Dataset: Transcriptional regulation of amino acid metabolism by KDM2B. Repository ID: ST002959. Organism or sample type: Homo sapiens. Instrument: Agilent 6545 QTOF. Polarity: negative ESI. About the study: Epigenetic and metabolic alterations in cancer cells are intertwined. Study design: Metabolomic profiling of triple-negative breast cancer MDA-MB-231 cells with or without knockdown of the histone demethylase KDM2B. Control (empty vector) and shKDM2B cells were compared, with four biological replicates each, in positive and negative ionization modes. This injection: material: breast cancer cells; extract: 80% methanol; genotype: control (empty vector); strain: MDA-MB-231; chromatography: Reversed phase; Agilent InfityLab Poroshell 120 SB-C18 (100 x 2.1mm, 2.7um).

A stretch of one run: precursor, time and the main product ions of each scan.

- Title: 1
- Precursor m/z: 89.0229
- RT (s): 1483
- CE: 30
(60.9916, 101);
(62.1690, 49);
(68.8993, 47);
(72.5729, 102);
(84.6656, 51);
(89.0232, 999)
//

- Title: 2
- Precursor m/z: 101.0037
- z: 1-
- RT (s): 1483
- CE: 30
(57.0333, 90);
(86.0615, 71);
(101.0038, 999)
//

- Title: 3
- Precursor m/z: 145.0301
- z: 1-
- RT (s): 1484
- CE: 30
(62.0381, 49);
(87.0244, 183);
(101.0036, 192);
(145.0302, 999)
//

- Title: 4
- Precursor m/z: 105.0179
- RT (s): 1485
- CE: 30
(59.0125, 182);
(72.9917, 647);
(75.0074, 122);
(105.0179, 999)
//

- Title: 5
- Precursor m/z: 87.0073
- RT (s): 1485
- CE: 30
(50.7901, 253);
(51.8484, 212);
(53.2697, 198);
(67.5197, 190);
(67.7783, 208);
(73.3985, 216);
(77.9875, 186);
(87.0076, 999)
//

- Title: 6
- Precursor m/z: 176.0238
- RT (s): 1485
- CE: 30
(72.9918, 81);
(75.0075, 37);
(78.9575, 104);
(100.0069, 301);
(101.0037, 999);
(113.0008, 32);
(118.9648, 65);
(131.0140, 89);
(132.0338, 31);
(133.0299, 135);
(145.0287, 117);
(146.0260, 767);
(146.9595, 500);
(147.9631, 40);
(158.9248, 43);
(174.0091, 54)
//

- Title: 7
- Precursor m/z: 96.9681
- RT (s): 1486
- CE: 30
(78.9574, 999);
(79.9555, 116)
//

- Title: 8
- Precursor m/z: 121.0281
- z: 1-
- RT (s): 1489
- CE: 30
(71.6696, 42);
(92.2246, 31);
(94.1234, 33);
(121.0281, 999)
//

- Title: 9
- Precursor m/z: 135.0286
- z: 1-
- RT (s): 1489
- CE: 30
(72.9231, 521);
(75.0075, 903);
(107.0340, 770);
(135.0281, 999)
//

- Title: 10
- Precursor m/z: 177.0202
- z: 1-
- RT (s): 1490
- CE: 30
(78.9574, 124);
(92.9939, 31);
(100.0078, 138);
(101.0036, 999);
(131.0153, 68);
(133.0307, 177);
(141.8671, 61);
(146.0257, 360);
(158.9248, 41);
(175.0037, 186);
(177.0191, 85)
//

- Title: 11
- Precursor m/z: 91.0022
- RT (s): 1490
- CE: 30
(63.2814, 631);
(72.9917, 999);
(74.1764, 579);
(78.3790, 567)
//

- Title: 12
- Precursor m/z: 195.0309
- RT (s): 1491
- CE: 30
(89.0034, 43);
(130.9909, 65);
(160.8404, 999)
//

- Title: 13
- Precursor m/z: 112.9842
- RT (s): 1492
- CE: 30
(68.9943, 999);
(112.9837, 45)
//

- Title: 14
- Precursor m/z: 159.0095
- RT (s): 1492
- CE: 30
(57.0329, 8);
(97.0644, 15);
(100.0078, 54);
(101.0036, 190);
(102.9869, 15);
(114.9875, 16);
(130.9826, 62);
(143.9462, 8);
(159.0103, 999)
//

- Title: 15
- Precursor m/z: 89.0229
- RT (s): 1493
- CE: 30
(59.0125, 95);
(60.9916, 130);
(72.9917, 86);
(89.0232, 999)
//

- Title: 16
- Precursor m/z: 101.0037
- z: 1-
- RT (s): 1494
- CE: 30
(72.1630, 95);
(73.1101, 57);
(78.2298, 55);
(79.8310, 64);
(88.4146, 55);
(96.2156, 61);
(101.0036, 999)
//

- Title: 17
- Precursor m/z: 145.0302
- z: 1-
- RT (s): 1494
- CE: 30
(74.8856, 47);
(87.0244, 112);
(101.0036, 198);
(118.1603, 53);
(145.0303, 999)
//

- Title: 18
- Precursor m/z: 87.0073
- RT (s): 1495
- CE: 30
(53.5139, 218);
(66.3126, 227);
(72.6539, 361);
(81.1835, 226);
(87.0075, 999)
//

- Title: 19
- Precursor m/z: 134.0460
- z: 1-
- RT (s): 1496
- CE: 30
(75.0075, 134);
(87.0067, 69);
(128.0826, 63);
(134.0468, 999)
//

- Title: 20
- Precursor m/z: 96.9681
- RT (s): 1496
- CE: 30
(78.9575, 999);
(79.9558, 116)
//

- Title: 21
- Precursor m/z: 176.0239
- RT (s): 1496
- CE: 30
(72.9918, 75);
(75.0075, 66);
(78.9576, 88);
(100.0079, 288);
(101.0037, 999);
(113.0008, 31);
(117.0354, 48);
(118.9648, 55);
(130.0181, 31);
(131.0154, 79);
(132.0338, 56);
(133.0296, 145);
(145.0289, 98);
(146.0260, 752);
(146.9595, 421);
(158.9248, 48);
(174.0091, 37)
//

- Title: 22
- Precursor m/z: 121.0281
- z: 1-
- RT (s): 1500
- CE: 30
(58.9927, 31);
(71.6655, 49);
(98.6966, 29);
(108.2639, 29);
(121.0281, 999)
//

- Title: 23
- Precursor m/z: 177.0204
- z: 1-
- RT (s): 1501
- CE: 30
(78.9575, 111);
(100.0076, 122);
(101.0036, 999);
(113.0008, 31);
(131.0136, 67);
(133.0294, 178);
(141.8673, 53);
(146.0258, 301);
(158.9248, 45);
(175.0040, 176);
(177.0193, 93)
//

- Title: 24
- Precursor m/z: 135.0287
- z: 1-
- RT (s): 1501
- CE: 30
(53.5440, 463);
(62.2188, 546);
(63.5627, 522);
(65.3125, 630);
(75.0075, 864);
(135.0281, 999)
//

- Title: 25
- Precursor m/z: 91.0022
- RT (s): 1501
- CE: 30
(69.5559, 776);
(72.2923, 999)
//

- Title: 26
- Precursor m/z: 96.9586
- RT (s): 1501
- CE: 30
(71.6546, 14);
(78.9575, 399);
(79.9557, 40);
(96.9584, 999)
//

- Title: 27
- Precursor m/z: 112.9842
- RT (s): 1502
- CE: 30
(68.9943, 999);
(112.9848, 60)
//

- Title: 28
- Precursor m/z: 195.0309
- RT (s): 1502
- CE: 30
(89.0033, 58);
(130.9912, 81);
(160.8403, 999)
//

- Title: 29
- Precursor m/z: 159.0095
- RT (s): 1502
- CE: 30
(72.9911, 11);
(90.1144, 8);
(97.0644, 12);
(100.0068, 50);
(101.0036, 181);
(102.9869, 14);
(114.9875, 13);
(116.0023, 8);
(130.9825, 44);
(157.1871, 8);
(159.0103, 999)
//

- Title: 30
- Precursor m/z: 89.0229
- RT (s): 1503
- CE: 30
(59.0125, 80);
(60.9916, 114);
(63.1837, 47);
(71.6546, 124);
(89.0233, 999)
//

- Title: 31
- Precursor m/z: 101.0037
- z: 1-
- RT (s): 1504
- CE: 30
(57.2529, 76);
(71.0299, 72);
(71.5598, 84);
(73.0124, 89);
(98.5646, 75);
(101.0036, 999)
//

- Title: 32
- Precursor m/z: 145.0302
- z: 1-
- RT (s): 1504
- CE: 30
(71.2416, 97);
(87.0244, 189);
(101.0036, 169);
(105.4038, 50);
(106.8179, 45);
(108.3237, 53);
(145.0300, 999)
//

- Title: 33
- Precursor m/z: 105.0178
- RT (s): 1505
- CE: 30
(59.0124, 119);
(72.9916, 468);
(75.0073, 149);
(105.0179, 999)
//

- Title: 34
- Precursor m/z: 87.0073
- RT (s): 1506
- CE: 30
(55.9929, 206);
(60.9374, 170);
(69.0541, 176);
(72.9278, 195);
(87.0075, 999)
//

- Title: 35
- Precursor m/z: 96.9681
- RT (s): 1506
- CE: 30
(78.9575, 999);
(79.9557, 77)
//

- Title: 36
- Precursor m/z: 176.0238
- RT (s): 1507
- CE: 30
(72.9917, 93);
(75.0075, 57);
(78.9577, 112);
(100.0079, 307);
(101.0037, 999);
(113.0008, 33);
(117.0354, 35);
(118.9648, 41);
(131.0151, 77);
(132.0338, 59);
(133.0295, 138);
(145.0287, 102);
(146.0259, 710);
(146.9594, 489);
(158.9248, 49);
(174.0091, 46)
//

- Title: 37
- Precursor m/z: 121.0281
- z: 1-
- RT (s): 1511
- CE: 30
(55.9286, 32);
(61.9876, 36);
(105.9013, 39);
(121.0281, 999)
//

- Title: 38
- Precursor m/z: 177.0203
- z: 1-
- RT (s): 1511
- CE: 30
(78.9574, 126);
(100.0077, 132);
(101.0035, 999);
(131.0153, 70);
(133.0308, 153);
(141.8669, 82);
(146.0257, 329);
(158.9248, 51);
(175.0039, 182);
(177.0190, 95)
//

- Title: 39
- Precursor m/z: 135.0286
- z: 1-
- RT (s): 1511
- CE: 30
(59.8881, 733);
(75.0075, 999);
(135.0281, 798)
//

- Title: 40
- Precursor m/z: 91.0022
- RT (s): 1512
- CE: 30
(66.0389, 999)
//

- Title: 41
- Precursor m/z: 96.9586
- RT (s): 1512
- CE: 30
(78.9574, 390);
(79.9557, 44);
(96.9584, 999)
//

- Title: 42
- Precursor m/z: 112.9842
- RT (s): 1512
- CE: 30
(68.9943, 999);
(112.9836, 47)
//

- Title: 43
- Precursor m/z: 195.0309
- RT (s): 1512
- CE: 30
(89.0033, 76);
(116.9982, 33);
(130.9912, 72);
(160.8404, 999)
//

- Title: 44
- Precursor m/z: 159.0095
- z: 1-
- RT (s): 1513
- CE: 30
(97.0644, 9);
(100.0070, 65);
(101.0036, 173);
(102.9869, 9);
(114.9875, 13);
(130.9829, 57);
(159.0103, 999)
//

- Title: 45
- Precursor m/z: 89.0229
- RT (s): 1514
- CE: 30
(59.0125, 85);
(60.9916, 193);
(71.0123, 72);
(72.9917, 80);
(79.0300, 50);
(89.0234, 999)
//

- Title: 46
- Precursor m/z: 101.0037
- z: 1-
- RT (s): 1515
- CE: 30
(59.4105, 64);
(72.1630, 87);
(85.3294, 57);
(96.7983, 52);
(97.5643, 64);
(101.0036, 999)
//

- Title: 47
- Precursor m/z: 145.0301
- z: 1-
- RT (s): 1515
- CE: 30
(57.9416, 57);
(63.9460, 58);
(67.0111, 57);
(72.0532, 81);
(84.0454, 67);
(87.0244, 136);
(101.0036, 191);
(112.9245, 59);
(145.0301, 999)
//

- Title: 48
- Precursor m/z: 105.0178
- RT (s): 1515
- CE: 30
(59.0125, 150);
(72.9917, 519);
(75.0077, 107);
(105.0179, 999)
//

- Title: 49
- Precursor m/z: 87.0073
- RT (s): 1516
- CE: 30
(50.8241, 227);
(59.2696, 214);
(74.2249, 251);
(78.6628, 248);
(87.0075, 999)
//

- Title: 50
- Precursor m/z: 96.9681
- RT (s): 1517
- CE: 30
(78.9574, 999);
(79.9556, 97)
//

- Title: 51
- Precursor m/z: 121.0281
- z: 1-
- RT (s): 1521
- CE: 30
(68.8629, 33);
(70.1891, 35);
(71.6638, 31);
(114.7668, 34);
(121.0282, 999)
//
